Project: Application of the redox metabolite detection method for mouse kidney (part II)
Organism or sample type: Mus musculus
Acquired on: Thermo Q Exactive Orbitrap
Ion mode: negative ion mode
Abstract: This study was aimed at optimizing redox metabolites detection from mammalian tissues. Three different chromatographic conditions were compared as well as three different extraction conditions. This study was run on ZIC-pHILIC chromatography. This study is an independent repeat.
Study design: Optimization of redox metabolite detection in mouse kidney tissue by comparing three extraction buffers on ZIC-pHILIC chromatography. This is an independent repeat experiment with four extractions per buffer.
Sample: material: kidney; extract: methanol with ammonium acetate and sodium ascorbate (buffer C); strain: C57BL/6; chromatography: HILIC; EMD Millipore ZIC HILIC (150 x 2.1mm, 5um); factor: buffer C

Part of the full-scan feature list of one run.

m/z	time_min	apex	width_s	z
228.081	9.36	1.1e5	6	-
682.132	9.36	1.1e5	16	-
551.079	9.36	9.4e4	6	-
343.077	9.36	9.1e4	10	-
356.114	9.36	8.9e4	7	-
275.125	9.38	2.6e5	11	-
299.100	9.38	2.1e5	12	1
130.015	9.39	5.4e5	32	-
188.104	9.39	3.5e5	16	-
340.127	9.39	3.2e5	12	-
296.942	9.39	2.3e5	18	-
88.004	9.39	2.0e5	198	-
113.036	9.39	2.0e5	9	-
809.103	9.39	1.4e5	7	-
147.066	9.39	1.4e5	6	-
116.983	9.39	1.3e5	7	-
154.015	9.39	1.1e5	16	-
184.073	9.39	1.1e5	6	-
286.978	9.39	1.0e5	4	-
322.078	9.39	9.9e4	7	-
309.047	9.39	9.8e4	15	-
289.141	9.39	9.5e4	6	-
274.105	9.39	9.3e4	4	-
392.052	9.41	9.3e4	6	-
100.986	9.41	7.6e5	114	-
231.099	9.41	5.1e5	12	-
251.052	9.41	3.9e5	12	1
476.066	9.41	2.1e5	12	-
336.069	9.41	1.9e5	12	-
204.052	9.41	1.6e5	10	-
562.037	9.41	1.3e5	12	-
449.109	9.41	1.2e5	11	-
312.937	9.41	1.2e5	15	-
511.098	9.41	1.1e5	12	-
364.089	9.41	1.1e5	10	-
226.049	9.41	9.3e4	4	-
494.075	9.41	8.8e4	4	-
387.079	9.41	8.4e4	10	-
334.105	9.41	8.0e4	15	-
311.062	9.41	7.8e4	9	-
321.014	9.41	7.8e4	6	-
317.033	9.41	7.7e4	6	-
187.109	9.44	6.2e5	15	-
433.087	9.44	1.5e5	12	-
265.020	9.44	1.2e5	12	-
144.111	9.44	9.4e4	12	-
325.053	9.44	9.3e4	6	-
171.066	9.44	8.1e4	7	-
118.041	9.44	7.9e4	7	-
175.018	9.46	5.7e5	12	-
341.109	9.46	3.8e5	13	1
153.036	9.46	2.1e5	7	-
969.192	9.46	1.8e5	10	-
354.143	9.46	1.4e5	8	-
340.068	9.46	1.0e5	4	-
203.013	9.46	9.8e4	12	-
299.025	9.46	9.4e4	7	-
291.029	9.48	4.4e5	19	-
102.056	9.48	2.8e5	10	-
482.109	9.48	1.3e5	10	-
193.072	9.48	1.3e5	10	-
344.024	9.48	1.2e5	8	-
329.062	9.48	1.2e5	15	-
161.057	9.48	8.8e4	10	-
121.030	9.51	5.3e5	294	-
272.089	9.51	4.9e5	13	-
95.980	9.51	4.1e5	327	-
175.033	9.51	4.0e5	12	-
352.053	9.51	4.0e5	13	-
527.083	9.51	3.0e5	14	-
453.074	9.51	2.9e5	10	-
432.095	9.51	2.8e5	14	-
306.062	9.51	2.1e5	13	-
253.002	9.51	2.0e5	31	-
380.063	9.51	2.0e5	13	1
267.099	9.51	2.0e5	7	-
653.142	9.51	1.6e5	11	1
153.533	9.51	1.5e5	12	-
231.008	9.51	1.3e5	19	-
353.046	9.51	1.3e5	16	-
171.103	9.51	1.3e5	26	-
236.078	9.51	1.1e5	9	-
128.997	9.51	1.1e5	9	-
153.067	9.51	9.7e4	7	-
344.033	9.51	9.4e4	10	-
410.099	9.51	8.5e4	12	-
361.997	9.51	8.3e4	10	-
658.137	9.53	8.3e4	10	-
306.058	9.53	4.0e5	13	-
175.035	9.53	1.9e5	7	-
103.999	9.53	1.8e5	29	-
135.541	9.53	1.8e5	9	-
306.100	9.53	1.7e5	7	-
116.960	9.53	1.6e5	16	-
504.091	9.53	1.4e5	10	-
376.042	9.53	1.3e5	28	-
358.128	9.53	1.1e5	12	-
636.149	9.53	1.0e5	7	-
392.065	9.53	9.8e4	15	-
288.066	9.53	9.0e4	15	-
293.997	9.53	7.8e4	4	-
341.073	9.53	7.8e4	10	-
217.083	9.56	7.3e5	13	-
613.163	9.56	6.0e5	8	1
200.056	9.56	3.4e5	12	-
161.009	9.56	2.9e5	67	-
366.068	9.56	2.4e5	18	-
129.541	9.56	2.2e5	12	-
223.109	9.56	2.1e5	12	-
146.018	9.56	1.6e5	15	-
144.976	9.56	1.5e5	12	-
395.065	9.56	1.4e5	16	-
293.043	9.56	1.4e5	12	-
241.217	9.56	1.2e5	7	-
76.521	9.56	1.2e5	10	-
191.056	9.56	9.8e4	13	-
188.020	9.56	8.3e4	7	-
220.029	9.56	8.1e4	4	-
286.003	9.58	1.2e5	13	-
498.104	9.58	5.7e5	10	1
499.070	9.58	4.0e5	14	1
635.145	9.58	3.9e5	8	-
382.101	9.58	3.1e5	13	1
177.040	9.58	3.1e5	16	-
166.029	9.58	2.9e5	16	-
463.043	9.58	2.5e5	10	-
543.078	9.58	2.5e5	13	-
321.047	9.58	2.1e5	22	-
323.062	9.58	2.1e5	15	-
143.046	9.58	2.0e5	16	-
344.060	9.58	1.9e5	7	1
370.138	9.58	1.6e5	12	-
157.087	9.58	1.4e5	15	-
374.054	9.58	1.4e5	25	-
497.163	9.58	1.3e5	12	-
299.137	9.58	1.2e5	23	-
415.146	9.58	1.2e5	13	-
408.059	9.58	1.2e5	7	-
370.060	9.58	1.1e5	4	-
409.009	9.58	1.1e5	4	-
286.060	9.58	1.1e5	4	-
152.002	9.58	1.0e5	15	-
491.077	9.58	1.0e5	6	-
208.046	9.58	9.6e4	9	-
185.155	9.58	9.3e4	9	-
254.078	9.58	9.3e4	7	-
273.092	9.58	8.3e4	9	-
160.025	9.58	8.2e4	9	-
378.098	9.58	7.8e4	4	-
406.002	9.58	7.8e4	3	-
234.992	9.58	7.7e4	4	-
131.035	9.61	5.6e5	15	-
418.069	9.61	3.1e5	7	-
440.052	9.61	2.1e5	9	-
350.073	9.61	2.0e5	12	-
475.113	9.61	1.6e5	8	1
331.055	9.61	1.4e5	9	-
358.058	9.61	9.1e4	4	-
344.969	9.61	7.8e4	6	-
268.050	9.63	4.2e5	21	-
112.988	9.63	2.2e5	6	-
337.063	9.63	2.1e5	9	-
543.114	9.63	2.0e5	7	1
142.999	9.63	1.8e5	15	-
390.049	9.63	1.4e5	19	-
403.149	9.63	1.3e5	13	1
159.030	9.63	1.2e5	10	-
345.088	9.63	1.1e5	16	-
123.902	9.63	1.0e5	6	-
390.982	9.63	1.0e5	12	-
220.029	9.63	9.9e4	6	-
334.126	9.63	9.9e4	10	-
258.038	9.66	6.0e5	9	-
330.131	9.66	3.7e5	10	-
105.019	9.66	3.6e5	25	-
280.021	9.66	3.6e5	9	-
247.039	9.66	3.6e5	9	-
130.051	9.66	3.3e5	16	-
152.060	9.66	3.2e5	13	-
187.025	9.66	3.0e5	13	-
184.002	9.66	2.5e5	18	-
186.026	9.66	2.5e5	9	-
206.031	9.66	2.2e5	29	-
285.002	9.66	2.2e5	11	-
319.079	9.66	1.6e5	6	-
292.068	9.66	1.3e5	12	-
105.936	9.66	1.1e5	18	-
406.149	9.66	9.8e4	10	-
433.124	9.66	9.3e4	6	-
349.019	9.66	9.1e4	9	-
353.084	9.66	8.8e4	10	-
353.028	9.66	8.6e4	4	-
250.039	9.67	1.3e5	16	-
266.940	9.67	8.0e4	9	-
335.074	9.68	5.4e5	9	-
338.073	9.68	4.7e5	12	-
428.060	9.68	4.4e5	10	1
202.004	9.68	3.3e5	16	-
277.057	9.68	3.0e5	18	-
331.046	9.68	3.0e5	11	1
326.041	9.68	2.9e5	9	-
292.014	9.68	2.9e5	19	-
214.036	9.68	2.9e5	10	-
188.963	9.68	2.8e5	10	-
468.130	9.68	2.5e5	7	-
348.024	9.68	2.2e5	6	-
322.134	9.68	2.0e5	10	-
166.054	9.68	1.8e5	25	-
561.087	9.68	1.5e5	17	1
226.103	9.68	1.5e5	10	-
419.108	9.68	1.4e5	4	-
303.013	9.68	1.3e5	11	-
469.090	9.68	1.3e5	7	-
399.059	9.68	1.2e5	4	-
304.115	9.68	1.1e5	9	-
569.057	9.68	1.1e5	4	-
247.046	9.68	1.1e5	9	-
561.113	9.68	9.7e4	10	-
241.145	9.68	8.6e4	9	-
239.017	9.68	8.1e4	9	-
361.156	9.68	8.0e4	7	-
451.087	9.70	3.9e5	10	1
294.994	9.70	3.3e5	18	1
264.109	9.70	3.8e5	13	-
232.083	9.70	3.2e5	9	-
245.971	9.70	2.5e5	10	-
557.082	9.70	2.4e5	13	-
290.034	9.70	2.3e5	12	1
87.045	9.70	2.1e5	71	-
242.078	9.70	1.5e5	4	-
143.071	9.70	1.4e5	26	-
536.186	9.70	1.2e5	6	-
251.004	9.70	1.2e5	9	-
300.013	9.70	1.0e5	7	-
303.030	9.70	1.0e5	11	-
566.107	9.70	9.9e4	10	-
513.159	9.70	8.3e4	4	-
269.053	9.70	7.9e4	4	-
546.102	9.70	7.9e4	6	-
261.092	9.70	7.8e4	6	-
544.082	9.70	7.7e4	4	-
361.102	9.72	4.8e5	10	1
522.171	9.72	2.9e5	7	-
560.082	9.73	7.5e5	10	-
390.081	9.73	6.8e5	12	1
320.063	9.73	6.4e5	12	-
214.040	9.73	4.2e5	10	-
313.058	9.73	2.3e5	6	-
183.971	9.73	2.2e5	12	-
627.125	9.73	2.1e5	7	1
112.988	9.73	1.9e5	7	-
294.051	9.73	1.7e5	6	-
440.155	9.73	1.6e5	7	-
235.170	9.73	1.6e5	12	-
315.069	9.73	1.4e5	9	-
336.077	9.73	1.3e5	4	-
584.100	9.73	1.2e5	6	-
325.184	9.73	1.2e5	7	-
499.141	9.73	1.1e5	6	-
182.964	9.73	1.1e5	6	-
556.167	9.73	1.1e5	4	-
335.065	9.73	1.0e5	4	-
383.073	9.73	1.0e5	4	-
405.067	9.73	9.1e4	9	-
322.071	9.73	8.6e4	4	-
509.108	9.73	8.1e4	7	-
347.121	9.73	7.8e4	4	-
297.048	9.75	1.1e5	26	-
301.066	9.75	6.1e5	9	1
146.054	9.75	5.4e5	4	-
142.051	9.75	4.3e5	15	-
274.950	9.75	2.7e5	3	-
335.003	9.75	2.6e5	9	-
247.094	9.75	2.3e5	12	-
197.987	9.75	2.2e5	37	-
227.202	9.75	2.2e5	15	-
279.537	9.75	2.1e5	10	-
424.034	9.75	1.9e5	11	-
169.031	9.75	1.8e5	15	-
301.966	9.75	1.7e5	8	-
276.073	9.75	1.6e5	13	-
262.982	9.75	1.4e5	6	-
249.150	9.75	1.4e5	20	-
254.698	9.75	1.2e5	4	-
373.051	9.75	1.1e5	4	-
372.971	9.75	1.0e5	4	-
359.125	9.75	1.0e5	4	-
249.019	9.75	9.7e4	13	-
634.154	9.75	9.3e4	6	-
224.083	9.75	9.2e4	9	-
566.151	9.75	9.2e4	9	-
243.028	9.75	9.1e4	4	-
275.041	9.75	8.7e4	7	-
283.098	9.75	8.0e4	6	-
523.175	9.75	8.0e4	6	-
161.046	9.78	7.3e5	15	-
260.089	9.78	6.1e5	12	-
380.048	9.78	5.4e5	19	-
435.079	9.78	5.3e5	16	1
127.999	9.78	4.9e5	49	-
339.076	9.78	3.1e5	12	-
406.076	9.78	2.8e5	4	-
353.060	9.78	2.8e5	25	-
351.094	9.78	2.3e5	6	-
202.036	9.78	1.5e5	10	-
372.042	9.78	1.5e5	11	-
146.057	9.78	1.5e5	6	-
152.996	9.78	1.4e5	10	-
336.999	9.78	1.1e5	9	-
318.023	9.78	1.0e5	12	-
313.004	9.78	1.0e5	19	-
313.974	9.78	1.0e5	7	-
638.089	9.78	1.0e5	7	-
293.997	9.78	9.4e4	4	-
403.006	9.78	9.0e4	9	-
250.145	9.78	8.9e4	4	-
270.006	9.78	8.5e4	7	-
339.200	9.78	7.9e4	6	-
369.068	9.80	3.6e5	11	1
344.076	9.80	2.3e5	15	-
236.031	9.80	7.1e5	10	1
132.025	9.80	4.9e5	6	-
612.173	9.80	2.9e5	8	-
347.087	9.80	2.9e5	9	-
137.041	9.80	2.7e5	15	-
154.027	9.80	2.7e5	13	-
215.046	9.80	2.4e5	12	-
224.023	9.80	2.3e5	12	-
267.072	9.80	1.7e5	13	-
308.063	9.80	1.7e5	9	-
388.066	9.80	1.4e5	7	-
580.048	9.80	1.4e5	12	-
321.058	9.80	1.4e5	7	-
231.956	9.80	1.3e5	8	-
278.052	9.80	1.2e5	8	-
234.026	9.80	1.1e5	12	-
257.091	9.80	1.1e5	4	-
589.142	9.80	9.0e4	9	-
274.057	9.80	8.9e4	4	-
84.009	9.83	7.8e5	68	-
337.042	9.83	5.5e5	32	-
218.067	9.83	3.4e5	15	-
172.958	9.83	1.9e5	48	-
140.012	9.83	1.8e5	15	-
324.057	9.83	1.7e5	7	-
194.013	9.83	1.7e5	9	-
146.018	9.83	1.6e5	16	-
251.079	9.83	1.4e5	10	-
410.099	9.83	1.3e5	10	-
262.057	9.83	1.2e5	6	-
144.111	9.83	1.1e5	7	-
321.066	9.83	1.1e5	4	-
301.053	9.83	1.0e5	16	-
261.092	9.83	8.2e4	4	-
441.041	9.83	7.9e4	13	-
152.012	9.85	7.1e5	15	-
115.040	9.85	4.0e5	18	-
397.130	9.85	3.6e5	7	1
318.060	9.85	3.4e5	7	-
95.962	9.85	3.3e5	15	-
207.956	9.85	3.2e5	15	-
168.043	9.85	3.1e5	12	-
156.030	9.85	2.8e5	16	-
226.049	9.85	2.5e5	12	-
269.089	9.85	2.4e5	6	-
283.105	9.85	2.4e5	12	1
248.518	9.85	2.3e5	10	-
299.113	9.85	2.3e5	9	-
279.030	9.85	2.2e5	9	-
530.152	9.85	1.4e5	8	1
468.033	9.85	1.0e5	9	-
492.075	9.85	9.7e4	5	-
423.010	9.85	9.1e4	4	-
319.031	9.85	9.1e4	7	-
320.988	9.87	3.1e5	12	1
569.130	9.87	2.0e5	7	1
427.126	9.87	1.7e5	7	-
205.961	9.88	7.8e5	17	-
114.020	9.88	7.3e5	16	-
115.076	9.88	5.7e5	189	-
287.050	9.88	5.6e5	9	1
280.036	9.88	3.6e5	6	-
487.110	9.88	3.5e5	4	-
167.035	9.88	3.3e5	12	-
741.134	9.88	2.3e5	7	-
187.988	9.88	2.2e5	10	-
112.988	9.88	2.2e5	9	-
105.936	9.88	2.0e5	35	-
498.043	9.88	1.9e5	12	-
248.109	9.88	1.7e5	4	-
497.226	9.88	1.5e5	8	1
355.053	9.88	1.5e5	24	-
365.125	9.88	9.7e4	6	-
349.027	9.88	7.9e4	10	-
238.016	9.88	7.8e4	4	-
337.079	9.90	1.9e5	10	-
131.083	9.90	5.7e5	18	-
326.026	9.90	4.1e5	9	-
133.027	9.90	3.4e5	16	-
123.993	9.90	1.6e5	9	-
